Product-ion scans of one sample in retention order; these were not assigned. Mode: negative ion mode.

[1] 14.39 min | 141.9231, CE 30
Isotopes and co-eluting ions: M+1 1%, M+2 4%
mz	relative abundance
99.925	100
100.925	6
109.933	11
141.923	7

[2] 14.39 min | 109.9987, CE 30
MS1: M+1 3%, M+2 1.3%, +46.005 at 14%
mz	relative abundance
50.963	2
65.997	2
66.009	5
99.925	3
109.999	100

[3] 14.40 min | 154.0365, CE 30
mz	relative abundance
53.964	3
66.008	7
85.003	60
87.999	100
96.959	5
102.030	5
103.994	4
127.025	78
154.037	5

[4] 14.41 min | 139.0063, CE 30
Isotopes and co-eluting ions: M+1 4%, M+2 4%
mz	relative abundance
79.956	2
94.980	3
96.959	100
97.930	11
113.934	9
139.007	28

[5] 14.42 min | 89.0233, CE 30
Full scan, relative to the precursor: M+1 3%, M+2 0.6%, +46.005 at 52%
mz	relative abundance
52.091	3
60.045	3
76.765	4
83.529	4
89.023	100

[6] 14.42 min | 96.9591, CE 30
mz	relative abundance
53.952	1
55.063	1
63.027	1
76.068	1
79.956	3
87.862	1
96.959	100

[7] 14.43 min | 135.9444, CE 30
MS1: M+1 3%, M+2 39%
mz	relative abundance
65.013	4
66.009	5
80.964	3
87.999	2
93.020	4
109.051	2
109.941	100
135.944	37

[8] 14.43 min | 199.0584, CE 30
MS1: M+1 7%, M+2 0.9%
mz	relative abundance
61.987	100
184.062	2

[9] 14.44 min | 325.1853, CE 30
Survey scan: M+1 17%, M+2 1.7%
mz	relative abundance
183.012	38
222.280	5
285.920	6
325.185	100

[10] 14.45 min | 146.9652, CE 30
mz	relative abundance
57.974	6
61.987	100

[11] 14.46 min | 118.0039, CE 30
mz	relative abundance
66.009	100
100.925	7
118.004	15

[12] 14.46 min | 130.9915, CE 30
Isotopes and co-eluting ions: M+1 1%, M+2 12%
mz	relative abundance
61.987	100
115.920	2

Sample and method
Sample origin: Homo sapiens
Mass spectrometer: Thermo Q Exactive Orbitrap
Preparation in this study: Cells detached with trypsin, extracted in 80% methanol, sonicated 30 min at 4 C, kept at -20 C for 1 h; supernatant analysed by reversed-phase UHPLC (HSS T3) ESI-MS/MS on Q Exactive, positive and negative mode.
Material: cultured cells
Method: negative mode, reversed phase
Time: 24 h
Strain: 5637 bladder cancer cell line
Treatment: normoxia (control)
Data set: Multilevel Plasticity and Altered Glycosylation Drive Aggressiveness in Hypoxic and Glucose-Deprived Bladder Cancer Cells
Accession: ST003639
